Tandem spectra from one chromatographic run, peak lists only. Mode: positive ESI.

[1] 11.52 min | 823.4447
#mz, Abund
87.9835, 12
118.0524, 12
266.9861, 11
484.2535, 12
532.2501, 14
545.3336, 11
562.6620, 13
722.9555, 12
750.3362, 13
823.4434, 999

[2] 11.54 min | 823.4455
#mz, Abund
71.8897, 21
134.1142, 20
176.0652, 20
233.7873, 17
241.7539, 20
385.2949, 28
505.7972, 19
583.8076, 17
819.6597, 17
823.4395, 999

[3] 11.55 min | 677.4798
#mz, Abund
66.0566, 5
192.1554, 6
197.0896, 6
212.9939, 6
341.2656, 7
368.6948, 6
511.3118, 6
557.3985, 9
598.4431, 5
677.4723, 999

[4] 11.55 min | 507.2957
#mz, Abund
95.0848, 180
156.1573, 160
172.2088, 167
192.1310, 170
271.8421, 158
427.3395, 999
441.0675, 194

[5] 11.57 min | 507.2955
#mz, Abund
108.9194, 192
109.1005, 216
119.1562, 178
130.0416, 202
152.8574, 189
263.0887, 186
266.0298, 192
418.9594, 197
419.3445, 299
427.3362, 999

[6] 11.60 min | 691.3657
#mz, Abund
101.0910, 8
159.1193, 8
194.7825, 7
271.1703, 9
294.7677, 7
312.0440, 7
385.2903, 8
571.4189, 37
674.5139, 7
691.3609, 999

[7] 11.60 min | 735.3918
#mz, Abund
149.9640, 10
295.2262, 11
385.2886, 15
398.2128, 11
441.3336, 14
493.4806, 10
599.9224, 10
615.4393, 30
616.1538, 10
735.3819, 999

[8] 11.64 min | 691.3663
#mz, Abund
55.9604, 306
71.0649, 260
139.0504, 308
155.1501, 264
175.0744, 282
196.0053, 283
280.0947, 333
327.2517, 456
439.2563, 307
571.4166, 999

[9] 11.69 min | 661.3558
#mz, Abund
195.0984, 24
405.2246, 33
467.3695, 15
489.3539, 51
490.3546, 11
541.4065, 34
542.4023, 9
581.3971, 5
661.3555, 999

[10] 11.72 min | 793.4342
#mz, Abund
81.8849, 14
122.1301, 13
136.0783, 14
144.0975, 13
325.9756, 15
521.6564, 13
618.2479, 13
647.9750, 14
673.4769, 33
793.4299, 999

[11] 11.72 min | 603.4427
#mz, Abund
297.2406, 6
483.3648, 8
603.4443, 999

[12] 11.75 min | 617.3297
#mz, Abund
139.1108, 6
166.8576, 5
174.1726, 6
196.0218, 5
359.6574, 6
367.9605, 5
497.3782, 37
537.3708, 11
575.4618, 5
617.3292, 999

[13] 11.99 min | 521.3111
#mz, Abund
117.0375, 55
299.2773, 83
363.1720, 89
364.1745, 231
385.1773, 999
385.8059, 52
409.8565, 53
420.2405, 114
441.3527, 131
521.3173, 471

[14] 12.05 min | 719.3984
#mz, Abund
90.9888, 16
124.1180, 16
197.0782, 16
355.2814, 23
357.1457, 45
385.1761, 40
463.3002, 34
501.8987, 15
670.4391, 15
719.3956, 999

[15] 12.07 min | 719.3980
#mz, Abund
127.1224, 19
183.9267, 20
204.0688, 20
357.1457, 40
382.2272, 13
385.1747, 46
491.6909, 14
599.4451, 30
679.7744, 14
719.3964, 999

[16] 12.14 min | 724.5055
#mz, Abund
286.2217, 66
292.9649, 68
410.1370, 70
439.2024, 124
495.2654, 290
511.2591, 696
529.2676, 115
551.3277, 109
567.3215, 999
623.3831, 223

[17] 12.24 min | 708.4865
#mz, Abund
149.1318, 155
205.1583, 260
259.2056, 316
283.2043, 199
301.2157, 855
315.2313, 345
333.2422, 667
495.2648, 956
551.3271, 999
607.3882, 318

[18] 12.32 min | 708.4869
#mz, Abund
76.0292, 58
100.1328, 73
147.0315, 61
262.3198, 54
297.2775, 273
333.2417, 79
495.2646, 951
551.3259, 999
607.3873, 288
708.4962, 313

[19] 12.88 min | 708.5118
#mz, Abund
135.8540, 46
168.9994, 47
394.8025, 47
439.2007, 100
450.1566, 78
495.2646, 999
551.3265, 962
607.3914, 261
663.4444, 46
708.5018, 220

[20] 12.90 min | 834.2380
#mz, Abund
167.0552, 452
239.0945, 911
299.0610, 999
300.0615, 311
301.0593, 352
355.0687, 758
356.0711, 340
357.0675, 609
359.0261, 305
361.0265, 265

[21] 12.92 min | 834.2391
#mz, Abund
167.0553, 619
239.0943, 765
299.0609, 999
300.0614, 334
301.0588, 393
355.0694, 732
356.0693, 326
357.0676, 480
359.0274, 412
361.0257, 286

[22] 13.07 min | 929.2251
#mz, Abund
54.8941, 62
86.9839, 64
114.9446, 73
209.0264, 61
219.9002, 62
513.8871, 89
604.1294, 62
673.6448, 66
802.5488, 67
929.2217, 999

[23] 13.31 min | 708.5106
#mz, Abund
60.9150, 42
325.3091, 222
495.2641, 941
551.3267, 999
607.3918, 393

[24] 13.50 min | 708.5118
#mz, Abund
189.1660, 43
435.3177, 41
439.2028, 106
456.8680, 57
495.2652, 922
551.3268, 999
607.3871, 330
643.1265, 43

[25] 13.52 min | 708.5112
#mz, Abund
122.0630, 53
128.8634, 40
439.2004, 71
495.2652, 946
551.3275, 999
581.5939, 45
607.3885, 340

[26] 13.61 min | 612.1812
#mz, Abund
91.0570, 369
167.0552, 332
239.0944, 582
241.0916, 243
299.0612, 362
301.0588, 360
355.0684, 654
356.0694, 363
357.0669, 999
375.0772, 242

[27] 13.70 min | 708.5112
#mz, Abund
129.9293, 43
238.2890, 46
412.1866, 47
412.8416, 41
439.2015, 73
495.2656, 999
551.3270, 938
607.3877, 268
663.4507, 80
667.5841, 71

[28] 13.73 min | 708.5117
#mz, Abund
91.1062, 42
92.1076, 44
176.1478, 42
223.7909, 45
328.0123, 46
439.1990, 90
495.2647, 999
551.3273, 985
607.3898, 414
663.4392, 76

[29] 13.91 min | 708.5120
#mz, Abund
79.8913, 40
160.1794, 41
183.9301, 43
379.0146, 63
408.7713, 41
439.2021, 76
495.2653, 975
551.3286, 999
607.3889, 370
663.4465, 48

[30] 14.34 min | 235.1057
#mz, Abund
111.0533, 177
113.9636, 22
131.9742, 35
151.0388, 459
235.1060, 999

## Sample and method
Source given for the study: environmental samples
MS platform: LTQ Orbitrap Elite
Preparation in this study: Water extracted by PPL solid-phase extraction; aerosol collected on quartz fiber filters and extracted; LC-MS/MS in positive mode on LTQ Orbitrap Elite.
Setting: coastal air
Site: Border Field
Latitude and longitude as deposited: 32.54 N, 117.12 W
Material: aerosol
Method: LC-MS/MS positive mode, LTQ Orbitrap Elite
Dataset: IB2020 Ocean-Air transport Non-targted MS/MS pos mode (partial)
